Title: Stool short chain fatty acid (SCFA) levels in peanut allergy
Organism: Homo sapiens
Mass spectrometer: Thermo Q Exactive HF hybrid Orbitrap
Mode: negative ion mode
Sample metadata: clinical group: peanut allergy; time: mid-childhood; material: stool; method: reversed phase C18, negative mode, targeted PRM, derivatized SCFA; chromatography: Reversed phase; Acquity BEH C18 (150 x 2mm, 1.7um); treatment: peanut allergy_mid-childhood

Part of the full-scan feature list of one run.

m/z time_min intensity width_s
197.8896 7.89 5.3e3 7
293.0898 7.91 1.0e4 2
168.9054 7.91 8.0e3 10
267.8872 7.91 7.3e3 64
392.8471 7.91 6.7e3 64
247.0840 7.91 8.8e3 3
318.9528 7.91 5.2e3 6
284.9548 7.92 5.2e3 4
321.9045 7.92 9.9e3 18
202.1164 7.92 6.5e3 8
252.9037 7.92 5.6e3 25
308.9076 7.92 5.3e3 7
401.8832 7.92 5.1e3 7
282.8802 7.92 5.0e3 16
321.0669 7.93 1.8e4 3
194.9664 7.93 4.9e3 6
265.8903 7.93 1.9e4 66
168.0297 7.93 1.2e4 12
388.8920 7.93 1.1e4 66
196.9466 7.93 1.0e4 66
230.7664 7.93 8.1e3 61
297.1535 7.93 6.8e3 24
350.0832 7.93 6.3e3 3
309.8802 7.93 5.0e3 5
184.0246 7.94 1.7e4 3
223.0916 7.94 1.1e4 3
400.0770 7.94 1.1e4 4
328.9480 7.94 7.8e3 3
308.8907 7.94 7.6e3 4
183.9127 7.94 7.0e3 6
310.8878 7.94 5.9e3 3
360.9749 7.94 5.2e3 6
422.0593 7.94 5.1e3 2
370.1164 7.94 1.1e4 3
252.0128 7.94 1.0e4 3
206.0069 7.94 1.0e4 3
322.0690 7.94 7.0e3 3
400.9101 7.94 6.0e3 4
175.9928 7.95 1.1e4 3
314.9246 7.95 1.0e4 7
322.0606 7.95 1.8e4 4
242.0339 7.95 8.7e3 4
227.0926 7.95 7.6e3 7
168.9197 7.95 5.5e3 18
215.0098 7.95 1.9e4 2
235.9908 7.95 1.5e4 5
220.0727 7.95 1.0e4 3
181.0159 7.95 9.7e3 5
324.0576 7.95 7.8e3 3
201.0151 7.95 6.4e3 3
325.1849 7.95 5.9e3 9
165.0187 7.95 5.1e3 2
171.0195 7.95 5.0e3 3
174.9968 7.96 2.1e4 5
207.9844 7.96 6.5e3 4
363.8765 7.96 5.3e3 14
339.9122 7.96 7.7e3 3
294.9855 7.97 8.0e3 3
272.9547 7.97 6.9e3 14
293.8853 7.98 2.0e4 68
168.9055 7.98 7.7e3 4
271.9249 7.98 6.8e3 13
209.9189 7.98 5.9e3 9
185.0815 7.99 1.6e4 8
294.9851 7.99 9.5e3 1
180.8123 7.99 8.3e3 8
250.8878 7.99 6.7e3 38
339.9114 7.99 6.6e3 2
392.8704 7.99 5.0e3 1
482.8128 7.99 5.0e3 6
256.9374 7.99 6.5e3 59
354.8963 7.99 6.1e3 11
326.8550 7.99 7.1e3 62
322.9048 7.99 6.1e3 7
492.8066 7.99 5.5e3 3
323.0792 8.00 1.9e4 2
181.0169 8.00 7.9e3 2
475.8607 8.00 6.2e3 5
197.0429 8.00 5.2e3 6
174.9974 8.01 2.5e4 2
235.9917 8.01 1.6e4 2
298.8749 8.01 4.9e3 3
276.9226 8.02 6.9e3 19
481.8780 8.03 1.0e4 2
207.8776 8.03 7.3e3 5
210.9370 8.03 1.1e4 3
174.9961 8.04 2.1e4 3
403.8793 8.04 1.4e4 25
294.9859 8.04 9.9e3 3
436.0226 8.04 2.4e4 5
355.0660 8.04 1.9e4 2
182.1009 8.05 2.3e4 4
289.1004 8.05 2.1e4 5
230.8871 8.07 2.4e4 19
235.8615 8.07 2.1e4 9
368.0349 8.07 2.4e4 4
194.9883 8.07 2.2e4 4
361.0829 8.07 2.0e4 5
152.0458 8.07 2.0e4 4
174.9151 8.08 2.3e4 2
334.9117 8.08 2.0e4 5
215.0097 8.09 2.5e4 2
214.8920 8.10 1.6e4 4
181.9315 8.10 2.4e4 68
275.9064 8.10 1.7e4 3
388.8920 8.10 8.9e3 3
166.9073 8.11 1.7e4 5
343.8677 8.11 1.5e4 4
257.9193 8.11 1.4e4 4
248.0679 8.11 1.2e4 2
407.8730 8.11 1.0e4 3
217.8656 8.11 2.5e4 2
168.9233 8.11 2.2e4 4
262.9121 8.11 1.9e4 4
191.9308 8.11 1.7e4 10
205.8395 8.11 1.7e4 3
255.9510 8.11 1.5e4 4
241.8827 8.11 1.5e4 5
171.1021 8.11 1.4e4 3
210.9293 8.11 9.9e3 3
173.1178 8.11 5.3e3 2
247.9238 8.12 2.4e4 5
375.8442 8.12 1.6e4 4
307.8911 8.12 1.5e4 5
199.9360 8.12 1.2e4 3
282.9501 8.12 1.1e4 3
277.8771 8.12 1.1e4 3
219.9313 8.12 1.1e4 2
180.8121 8.12 9.0e3 2
229.9372 8.12 8.1e3 2
321.1923 8.12 6.7e3 3
283.9473 8.12 6.4e3 1
207.9837 8.12 6.4e3 2
415.8672 8.12 5.4e3 2
375.8787 8.12 2.2e4 5
207.8367 8.12 1.7e4 3
265.8902 8.12 1.6e4 3
160.8413 8.12 1.5e4 3
395.9091 8.12 1.2e4 3
350.9244 8.12 9.0e3 2
355.8557 8.12 8.8e3 2
339.9123 8.12 7.9e3 2
363.8701 8.12 7.8e3 2
159.8861 8.12 7.8e3 2
385.9396 8.12 6.9e3 1
254.9420 8.12 6.8e3 2
324.8828 8.12 6.7e3 2
482.8780 8.12 6.2e3 2
184.9184 8.13 2.0e4 4
162.8384 8.13 1.4e4 3
201.9322 8.13 1.2e4 4
369.8616 8.13 1.0e4 3
159.1020 8.13 1.0e4 3
405.8772 8.13 9.4e3 2
162.8928 8.13 6.7e3 3
250.8843 8.13 6.0e3 1
179.9807 8.13 5.4e3 2
233.9467 8.13 1.6e4 4
293.8853 8.13 1.5e4 4
172.9291 8.13 1.1e4 3
154.9180 8.13 9.4e3 2
168.0020 8.13 8.7e3 2
155.0455 8.13 7.2e3 2
309.8569 8.13 6.0e3 1
317.0565 8.13 2.1e4 2
372.2245 8.13 2.1e4 3
325.9016 8.13 1.7e4 3
168.0296 8.13 1.4e4 4
288.9537 8.13 1.3e4 5
322.8872 8.13 1.2e4 2
248.9190 8.13 1.2e4 3
367.9070 8.13 1.2e4 3
399.9206 8.13 1.2e4 2
287.9060 8.13 1.1e4 3
292.1287 8.13 1.0e4 2
191.1075 8.13 8.9e3 3
475.8604 8.13 6.4e3 2
348.8599 8.13 6.1e3 1
388.8747 8.14 2.1e4 6
302.8995 8.14 1.8e4 5
351.9016 8.14 7.8e3 3
207.8773 8.14 7.6e3 3
292.0347 8.14 6.8e3 2
265.1094 8.14 1.8e4 3
264.9349 8.14 1.5e4 4
342.9481 8.14 1.2e4 3
185.0063 8.14 1.2e4 2
240.9030 8.14 9.4e3 2
166.9262 8.15 2.5e4 1
174.9141 8.15 2.4e4 16
248.9003 8.15 1.7e4 3
250.9649 8.15 1.3e4 4
154.8978 8.15 1.1e4 3
436.8782 8.15 1.1e4 3
384.8629 8.15 1.0e4 3
250.1450 8.15 1.9e4 5
413.8901 8.15 1.9e4 3
204.9665 8.15 1.4e4 4
196.9467 8.15 1.1e4 3
234.9342 8.15 1.1e4 3
